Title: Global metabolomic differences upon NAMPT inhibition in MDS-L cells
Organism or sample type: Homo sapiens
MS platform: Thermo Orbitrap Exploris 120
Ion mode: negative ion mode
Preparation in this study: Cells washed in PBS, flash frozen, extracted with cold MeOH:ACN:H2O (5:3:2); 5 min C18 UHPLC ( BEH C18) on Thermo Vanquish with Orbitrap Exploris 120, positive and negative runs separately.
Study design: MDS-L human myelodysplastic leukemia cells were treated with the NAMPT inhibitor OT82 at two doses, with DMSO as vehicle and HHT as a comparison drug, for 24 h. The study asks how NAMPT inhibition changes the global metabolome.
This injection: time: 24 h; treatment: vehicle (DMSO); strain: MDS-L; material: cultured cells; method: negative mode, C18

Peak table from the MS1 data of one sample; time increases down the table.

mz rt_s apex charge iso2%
121.030 3 9.6e4 - -
121.030 4 1.0e5 - -
109.041 4 6.2e4 - -
120.032 5 1.0e5 - -
113.036 6 9.4e4 - -
126.905 7 8.4e4 - -
121.030 8 9.2e4 - -
89.024 8 9.7e4 - -
109.041 9 6.3e4 - -
97.041 9 1.1e5 - -
93.021 9 9.1e4 - -
96.960 11 1.1e5 - -
118.016 11 2.8e4 - -
121.030 12 1.0e5 - -
89.024 12 9.6e4 - -
97.041 13 1.2e5 - -
121.030 13 9.6e4 - -
113.036 13 9.4e4 - -
96.960 13 1.1e5 - -
118.927 13 5.0e4 - -
87.009 14 7.8e4 - -
96.960 14 1.1e5 - -
124.040 14 7.6e4 - -
109.041 15 6.2e4 - -
121.030 15 9.5e4 - -
146.963 15 2.9e4 - -
97.041 16 1.1e5 1 -
94.030 16 3.3e4 - -
96.960 16 1.1e5 - -
188.972 17 9.4e4 - -
113.036 17 8.5e4 - -
121.030 18 1.0e5 - -
109.041 19 6.9e4 - -
96.960 20 1.1e5 - -
94.030 20 2.8e4 - -
97.041 22 1.1e5 - -
121.030 22 9.8e4 - -
124.040 22 7.7e4 - -
96.960 23 1.1e5 - -
94.030 23 3.5e4 - -
84.991 24 5.9e4 - -
97.041 24 1.0e5 - -
109.041 24 6.6e4 - -
121.030 24 9.7e4 - -
93.021 25 1.0e5 - -
120.032 26 1.1e5 - -
109.041 26 6.3e4 - -
97.041 27 1.1e5 - -
113.036 27 9.4e4 - -
124.040 27 8.2e4 - -
118.016 27 2.9e4 - -
125.036 27 2.9e4 - -
109.041 27 6.1e4 - -
118.927 28 4.5e4 - -
86.025 28 1.4e5 - -
120.032 28 1.1e5 - -
188.972 28 1.1e5 - -
126.905 28 9.0e4 - -
109.041 28 6.3e4 - -
84.991 29 6.0e4 - -
96.960 29 1.1e5 - -
97.041 29 1.2e5 - -
177.968 30 1.1e5 - -
120.032 30 1.0e5 - -
121.030 30 9.8e4 - -
72.009 32 9.6e4 - -
263.475 32 4.5e4 - -
527.970 32 4.1e4 - -
325.065 32 8.0e4 - -
622.927 32 3.2e4 1 -
113.036 32 8.6e4 - -
316.890 32 3.4e4 - -
633.127 33 1.1e5 1 -
281.448 33 8.3e4 - -
587.030 33 4.8e4 - -
558.065 33 4.4e4 - -
424.977 33 3.4e4 - -
562.906 33 3.3e4 - -
742.068 33 2.9e4 - -
273.966 33 3.9e5 - -
403.008 33 1.6e5 - -
216.854 33 1.2e5 - -
287.982 33 1.0e5 - -
232.940 33 9.7e4 - -
342.044 33 5.4e4 - -
246.955 33 4.6e4 - -
217.854 33 4.1e4 - -
316.060 33 4.1e4 - -
143.035 33 3.7e4 - -
301.475 33 2.9e4 - -
419.988 33 8.7e4 - -
87.045 33 7.9e4 - -
401.051 33 2.3e5 1 -
213.908 33 1.9e5 - -
164.957 33 1.4e5 - -
236.948 33 9.3e4 - -
180.900 33 8.9e4 - -
240.943 33 8.9e4 - -
129.056 33 8.6e4 - -
109.041 33 8.5e4 - -
238.981 33 6.5e4 - -
216.919 33 5.4e4 - -
282.953 33 4.1e4 - -
282.020 33 3.3e4 - -
178.973 34 3.9e5 - -
254.959 34 3.0e5 - -
418.030 34 2.0e5 - -
86.025 34 1.7e5 - -
318.512 34 1.6e5 - -
306.067 34 1.6e5 2 -
212.910 34 1.5e5 - -
198.893 34 1.4e5 - -
121.030 34 1.1e5 - -
159.528 34 9.5e4 - -
274.904 34 9.3e4 - -
290.966 34 6.9e4 - -
214.906 34 5.8e4 - -
450.829 34 5.2e4 - -
334.026 34 4.7e4 - -
96.020 34 4.2e4 - -
667.065 34 3.1e4 - -
154.051 34 3.1e4 - -
146.963 34 2.8e4 - -
532.841 34 1.0e5 - -
333.029 34 9.0e4 - -
630.818 34 8.5e4 - -
475.097 34 4.2e4 - -
303.536 34 3.6e4 - -
226.030 34 2.6e5 - -
486.919 34 1.3e5 - -
232.902 34 7.2e4 - -
338.066 34 5.5e4 - -
135.895 34 3.4e5 - -
137.892 34 1.8e5 - -
230.991 34 1.3e5 - -
87.009 34 1.1e5 - -
269.934 34 7.3e4 - -
302.534 35 3.0e5 - -
418.039 35 1.8e5 - -
98.967 35 9.7e4 - -
414.887 35 8.1e4 - -
710.124 35 7.1e4 - -
266.968 35 3.5e5 - -
338.989 35 3.0e5 - -
230.530 35 2.9e5 - -
388.944 35 2.8e5 - -
356.999 35 1.9e5 - -
318.424 35 1.2e5 - -
212.981 35 1.1e5 - -
165.019 35 1.0e5 - -
368.999 35 9.4e4 - -
453.067 35 7.3e4 - -
178.884 35 2.9e5 - -
189.041 35 2.3e5 - -
308.978 35 2.3e5 - -
414.846 35 1.6e5 - -
156.030 35 1.5e5 - -
94.925 35 1.4e5 - -
366.847 35 1.0e5 - -
317.099 35 9.3e4 - -
93.021 36 1.4e5 - -
417.020 36 1.3e5 - -
579.954 36 1.1e5 - -
709.122 36 2.5e5 - -
167.834 36 1.9e5 - -
272.018 36 2.6e5 - -
325.520 36 2.4e5 - -
334.880 36 2.2e5 - -
428.856 36 2.1e5 - -
269.436 36 1.9e5 - -
163.025 36 1.5e5 - -
98.966 36 1.2e5 - -
282.963 36 1.2e5 - -
402.011 36 3.9e5 - -
481.977 36 3.9e5 - -
333.059 36 3.7e5 - -
147.049 36 3.7e5 - -
114.020 36 3.5e5 - -
512.823 36 3.3e5 - -
177.940 36 3.0e5 - -
288.778 36 2.9e5 - -
130.051 36 2.8e5 - -
102.056 36 2.3e5 - -
88.040 36 2.2e5 - -
286.076 36 1.7e5 - -
464.937 36 1.7e5 - -
175.025 36 1.6e5 - -
250.973 36 1.4e5 - -
387.010 36 1.4e5 - -
134.035 36 1.1e5 - -
288.448 37 2.9e5 - -
189.060 37 2.7e5 - -
392.904 37 2.2e5 - -
330.880 37 1.6e5 - -
782.808 37 3.2e5 - -
385.818 37 1.8e5 - -
544.797 37 1.6e5 - -
403.998 37 1.4e5 - -
506.992 37 1.4e5 - -
425.081 37 3.1e5 - -
